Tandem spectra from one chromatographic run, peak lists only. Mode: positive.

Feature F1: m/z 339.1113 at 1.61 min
strong (>30%): 337.1043
medium (5-30%): 105.0336 163.0745 215.0241 290.8967 308.9038 331.2112
weak (<5%): 260.9143 295.9167 312.9337 313.2049 313.9276 314.8920 339.1076

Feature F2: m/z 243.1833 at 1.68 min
strong (>30%): 102.0911 123.1169
medium (5-30%): 81.0695 84.0813 95.0852 128.1065
weak (<5%): 79.0545 85.0666 103.0933 121.1023 184.1715 215.0234 234.9553 239.9359

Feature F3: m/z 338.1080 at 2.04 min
strong (>30%): 294.9179 308.9110 312.9301 338.1107
medium (5-30%): 197.0149 215.0226 276.9047 290.8968 295.9208 296.9205 299.9001 314.9231 331.2152

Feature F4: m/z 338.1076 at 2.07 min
strong (>30%): 215.0252 276.9084 294.9167 312.9294 338.1092
medium (5-30%): 197.0128 260.9181 267.0543 269.9193 272.8881 290.9000 296.9175 299.9017 308.9001

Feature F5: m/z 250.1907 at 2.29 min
strong (>30%): 234.9505
medium (5-30%): 81.0718 84.0788 116.1061 145.0477 174.9857 179.0046 182.9494 197.0130 198.9310 200.9457 202.1053 215.0234 216.9364

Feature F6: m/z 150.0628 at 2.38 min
strong (>30%): 95.0498 105.0344
medium (5-30%): 77.0378 106.0353

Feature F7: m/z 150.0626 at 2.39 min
strong (>30%): 95.0493 105.0341
medium (5-30%): 77.0387 106.0398

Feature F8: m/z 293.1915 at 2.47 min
strong (>30%): 145.0494 202.1080 215.0214
medium (5-30%): 81.0698 99.0443 102.0907 123.1170 143.0949 179.0006 197.0127 203.1110 227.1390 233.0776 245.1464

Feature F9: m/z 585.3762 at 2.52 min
strong (>30%): 202.1067 585.3758
medium (5-30%): 145.0495 184.1688 203.1097 228.1249 284.1860 302.1935 485.2797 486.2915 558.0161
weak (<5%): 185.1723 303.2004 445.2584

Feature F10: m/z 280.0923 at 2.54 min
strong (>30%): 92.0490 108.0439 124.0866 156.0112 204.0435
medium (5-30%): 110.0596 122.0707 125.0890 157.0139 186.0328 205.0461 213.1131
weak (<5%): 109.0469 125.0718

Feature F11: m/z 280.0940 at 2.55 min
strong (>30%): 92.0491 108.0440 124.0865 156.0112 204.0436
medium (5-30%): 110.0594 122.0708 125.0890 186.0331 205.0459 213.1132
weak (<5%): 95.0601 109.0471 157.0141

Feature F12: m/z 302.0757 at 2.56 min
strong (>30%): 145.0616 226.0229 266.9493 302.0731
medium (5-30%): 92.0507 156.0123 198.0566 212.9198 230.9287 248.9408 269.9160 279.0934

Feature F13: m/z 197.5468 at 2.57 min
strong (>30%): 108.0440 174.9823 176.9797 180.0446
medium (5-30%): 92.0495 93.0574 107.0610 138.9625 154.0580 156.0113 156.9710 162.0342 182.0215 194.9905

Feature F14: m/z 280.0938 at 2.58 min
strong (>30%): 92.0491 108.0440 124.0865 156.0112 204.0437
medium (5-30%): 122.0710 125.0889 186.0330 205.0460 213.1133
weak (<5%): 95.0600 109.0471 110.0593 157.0141

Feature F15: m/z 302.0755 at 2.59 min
strong (>30%): 108.0436 145.0609 226.0246 248.9397 302.0762
medium (5-30%): 105.0322 124.0869 146.0669 156.0098 170.9590 184.0416 204.0421 230.9286 266.9519

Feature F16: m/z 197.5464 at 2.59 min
strong (>30%): 92.0490 108.0431 156.9703 174.9828 176.9814 180.0443
medium (5-30%): 98.9862 107.0600 138.9634 140.9573 156.0115 182.0240 192.9863 194.9896

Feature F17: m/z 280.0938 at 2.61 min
strong (>30%): 92.0492 108.0440 124.0865 156.0111 204.0436
medium (5-30%): 122.0708 125.0889 186.0330 205.0459 213.1133
weak (<5%): 95.0602 109.0471 110.0595 157.0143

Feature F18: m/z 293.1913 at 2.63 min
strong (>30%): 102.0908 123.1167 145.0491 202.1071
medium (5-30%): 81.0698 84.0805 99.0437 101.0223 128.1064 146.0517 193.1388 203.1093 228.1236
weak (<5%): 103.0941

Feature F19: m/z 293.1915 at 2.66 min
strong (>30%): 102.0910 123.1164 145.0490 202.1073
medium (5-30%): 81.0698 84.0803 95.0854 99.0445 101.0230 128.1071 193.1386 203.1106 215.0213 228.1239

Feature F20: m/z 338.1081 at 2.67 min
strong (>30%): 294.9199 312.9315 338.1088
medium (5-30%): 179.0011 197.0107 215.0226 233.0358 258.8987 276.9067 290.8944 291.8944 295.9120 308.9072 331.2202

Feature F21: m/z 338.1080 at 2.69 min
strong (>30%): 197.0139 215.0248 276.9069 294.9161 308.9081 312.9298 338.1084
medium (5-30%): 179.0014 233.0763 267.0588 285.0612 290.8980 295.9168 331.2136

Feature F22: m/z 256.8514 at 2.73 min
strong (>30%): 102.0914 145.0490 202.1070 234.9508 252.9576
medium (5-30%): 81.0695 84.0806 123.1157 198.9301 216.9439 230.9286 235.9509 236.9506 254.9556

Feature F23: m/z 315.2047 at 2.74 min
strong (>30%): 105.0330 149.0590
medium (5-30%): 102.0908 123.1168 145.0495 150.0635 202.1066 246.1325
weak (<5%): 81.0698 189.0753 193.1398 294.9182 302.1974 312.9287

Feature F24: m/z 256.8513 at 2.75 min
strong (>30%): 102.0912 123.1162 145.0497 202.1079 234.9507 252.9610
medium (5-30%): 81.0696 84.0799 101.0235 158.9256 198.9291 216.9393 230.9299 236.9486

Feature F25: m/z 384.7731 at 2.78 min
strong (>30%): 102.0910 202.1073
medium (5-30%): 123.1149 128.1051 145.0499 193.1387 247.0867 284.1861 285.1830 300.8996 318.9053 331.2165 336.9129 384.7713

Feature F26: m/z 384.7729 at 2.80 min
strong (>30%): 102.0909 123.1168 202.1066
medium (5-30%): 128.1069 133.0853 145.0492 184.1717 203.1113 284.1858 285.1896 331.2117 334.7306 336.9175 364.9101

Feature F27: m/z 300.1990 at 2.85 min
strong (>30%): 123.1160 143.0943 145.0495 159.0652 202.1069 216.1226
medium (5-30%): 81.0699 84.0806 99.0439 102.0914 115.0380 116.1062 227.1394 245.1482

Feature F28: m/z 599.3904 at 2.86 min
strong (>30%): 184.1696 216.1225 298.2015 599.3900
medium (5-30%): 84.0804 116.1061 123.1160 202.1081 217.1255 245.1508 285.1806 299.2055 385.2683 499.3019

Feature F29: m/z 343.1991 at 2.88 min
strong (>30%): 145.0490 202.1068
medium (5-30%): 81.0700 84.0812 99.0434 102.0903 105.0336 123.1166 143.0942 163.0756 203.1098 228.1241 243.1461
weak (<5%): 324.2166

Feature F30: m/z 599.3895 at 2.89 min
strong (>30%): 184.1675 216.1240 599.3882
medium (5-30%): 116.1057 123.1182 202.1078 284.1863 285.1814 298.2018 299.2096 337.1036 365.1336 385.2691 499.3038

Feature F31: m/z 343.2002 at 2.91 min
strong (>30%): 145.0493 202.1071
medium (5-30%): 81.0701 99.0434 102.0911 105.0338 123.1160 163.0749 203.1094 228.1229
weak (<5%): 84.0804 101.0232 146.0527 162.0755

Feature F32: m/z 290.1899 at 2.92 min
strong (>30%): 102.0908 123.1165 145.0488 202.1067
medium (5-30%): 81.0696 84.0805 95.0851 99.0441 101.0234 128.1056 146.0537 179.0016 193.1390 215.0221

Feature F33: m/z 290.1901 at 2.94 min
strong (>30%): 102.0908 123.1166 145.0483 202.1071
medium (5-30%): 81.0703 84.0823 99.0439 143.0934 197.0120 203.1078 215.0206 234.9513 245.1465 284.1862

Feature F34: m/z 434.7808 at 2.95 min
strong (>30%): 102.0897 202.1072
medium (5-30%): 123.1169 133.0855 145.0482 202.0773 203.1089 233.0753 261.1092 284.1873 334.7267 368.8845 396.8794 414.8534

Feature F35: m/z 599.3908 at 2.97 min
strong (>30%): 102.0909 216.1229 599.3898
medium (5-30%): 123.1159 128.1074 184.1691 202.1072 298.2005 302.1971 385.2704 386.2748 416.2266
weak (<5%): 217.1277 324.2153

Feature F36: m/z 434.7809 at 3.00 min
strong (>30%): 123.1159 202.1068
medium (5-30%): 102.0921 145.0483 203.1119 215.0221 233.0799 284.1847 285.1833 324.2159 368.8846 378.8670 396.8774 414.8525

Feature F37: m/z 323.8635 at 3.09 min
strong (>30%): 145.0494 202.1069
medium (5-30%): 81.0694 84.0803 99.0439 102.0913 123.1170 143.0910 146.1160 159.0653 165.1097 203.1120 216.1230 246.1330

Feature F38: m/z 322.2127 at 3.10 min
strong (>30%): 123.1166 145.0486 202.1073
medium (5-30%): 81.0697 84.0801 95.0851 99.0435 101.0217 102.0910 146.0521 146.1168 159.0635 216.1237 246.1341

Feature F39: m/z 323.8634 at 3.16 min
strong (>30%): 123.1158 145.0483 202.1073
medium (5-30%): 81.0676 84.0799 99.0441 102.0911 143.0937 162.0774 197.0107 203.1112 228.1235 246.1337 260.1468

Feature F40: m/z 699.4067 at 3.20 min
strong (>30%): 202.1074 216.1228 699.4067
medium (5-30%): 123.1169 159.0635 203.1112 217.1265 284.1843 285.1841 298.2031 416.2298 485.2866 499.3033 644.0117

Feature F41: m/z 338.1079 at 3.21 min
strong (>30%): 202.1080 215.0225 294.9182 312.9303 338.1056
medium (5-30%): 143.0934 145.0480 276.9038 290.8976 295.9277 309.9149 314.9345

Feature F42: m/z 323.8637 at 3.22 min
strong (>30%): 145.0494 202.1074
medium (5-30%): 81.0708 102.0915 123.1158 143.0972 162.0729 197.0118 203.1093 215.0206 243.1446
weak (<5%): 99.0399 101.0223 228.1223

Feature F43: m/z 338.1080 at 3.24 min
strong (>30%): 145.0496 167.0692 294.9174 312.9285 338.1064
medium (5-30%): 202.1072 215.0245 249.1112 260.9155 269.9201 276.9084 296.9138 299.9034 308.9056

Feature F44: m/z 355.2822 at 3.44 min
strong (>30%): 123.1164 159.0647 202.1071 216.1226
medium (5-30%): 81.0694 84.0810 99.0436 102.0911 115.0375 143.0934 145.0481 203.1108 324.2160 355.2806

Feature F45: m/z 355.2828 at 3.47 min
strong (>30%): 123.1173 159.0661 202.1075 216.1225
medium (5-30%): 99.0433 102.0912 115.0382 140.1435 143.0937 145.0492 217.1262 250.1534 324.2173 355.2842

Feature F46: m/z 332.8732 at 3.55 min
strong (>30%): 149.0595
medium (5-30%): 105.0330 123.1166 150.0622 202.1075 216.1226
weak (<5%): 102.0911 115.0392 143.0948 145.0494 159.0600 294.9200 308.9095 331.2059

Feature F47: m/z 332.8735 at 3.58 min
strong (>30%): 149.0596
medium (5-30%): 105.0325 150.0628 202.1082 216.1210 294.9193 312.9268
weak (<5%): 95.0493 106.0361 123.1173 143.0947 145.0490 159.0660 276.9110

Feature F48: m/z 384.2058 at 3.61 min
strong (>30%): 183.1489 205.1313
medium (5-30%): 72.0798 156.1377 178.1206 202.1080 331.2120
weak (<5%): 123.1160 157.1429 184.1515 206.1308 290.8931 332.8896 384.2035

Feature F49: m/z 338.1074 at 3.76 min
strong (>30%): 123.0790 278.0831 294.9190 312.9310 338.1112
medium (5-30%): 96.0675 213.1136 215.0252 276.9080 279.0864 290.8991 299.9052 308.9044 317.9337

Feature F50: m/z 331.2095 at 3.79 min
strong (>30%): 149.0592 331.2082
medium (5-30%): 105.0331 150.0627
weak (<5%): 106.0352 123.1176 260.9074 299.9079 308.9096 329.1895

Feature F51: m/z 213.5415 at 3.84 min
strong (>30%): 84.9596 92.0471 105.0318 108.0434 142.9847 170.0532 212.0349
medium (5-30%): 149.0586 150.0613 156.0113 161.0478 194.0217 197.0112 198.0185

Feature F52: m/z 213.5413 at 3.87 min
strong (>30%): 84.9596 92.0482 105.0341 108.0446 133.9773 142.9847 156.0114 170.0526 172.0869 194.0239 198.0190 212.0346
medium (5-30%): 106.0385 140.0183

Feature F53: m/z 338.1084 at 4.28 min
strong (>30%): 294.9171 312.9307 338.1048
medium (5-30%): 197.0145 215.0209 276.9043 285.0608 300.8992 308.9040 314.9277

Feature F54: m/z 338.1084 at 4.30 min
strong (>30%): 215.0212 294.9202 312.9283 338.1064
medium (5-30%): 197.0087 276.9058 290.8939 296.9185 299.9077 308.9077 313.9281 331.2190

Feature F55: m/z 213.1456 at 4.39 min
strong (>30%): 105.0335 149.0583
medium (5-30%): 77.0391 84.9590 95.0480 102.9693 106.0358 133.9780 142.9850 143.9926 150.0621 158.9268 172.9697 193.9429

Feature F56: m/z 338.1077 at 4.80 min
strong (>30%): 294.9193 312.9294 338.1081
medium (5-30%): 290.9016 331.2110

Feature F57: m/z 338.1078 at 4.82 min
strong (>30%): 215.0218 276.9061 290.8945 294.9158 308.9123 312.9232 338.1065
medium (5-30%): 105.0333 296.9177 314.9328

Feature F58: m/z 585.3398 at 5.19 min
strong (>30%): 216.1227 371.2181 585.3397
medium (5-30%): 123.1160 159.0654 176.0948 202.1074 217.1240 324.2209 337.0997 365.1344 366.1398 372.2246 558.0228

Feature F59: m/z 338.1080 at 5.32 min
strong (>30%): 294.9168 308.9053 312.9261 338.1108
medium (5-30%): 276.9068 299.9086 331.2162

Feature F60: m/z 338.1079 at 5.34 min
strong (>30%): 197.0113 215.0215 290.8951 294.9203 308.9084 312.9276 338.1061
medium (5-30%): 179.0027 242.9240 267.0560 276.9046 310.9168

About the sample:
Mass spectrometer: impact
Study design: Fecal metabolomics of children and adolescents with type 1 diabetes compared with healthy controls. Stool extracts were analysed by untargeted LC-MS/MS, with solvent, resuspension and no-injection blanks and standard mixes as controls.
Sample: method: C18 reverse phase, positive ESI, Bruker Maxis Impact; run type: blank
Title: SEED Grants - - Fecal
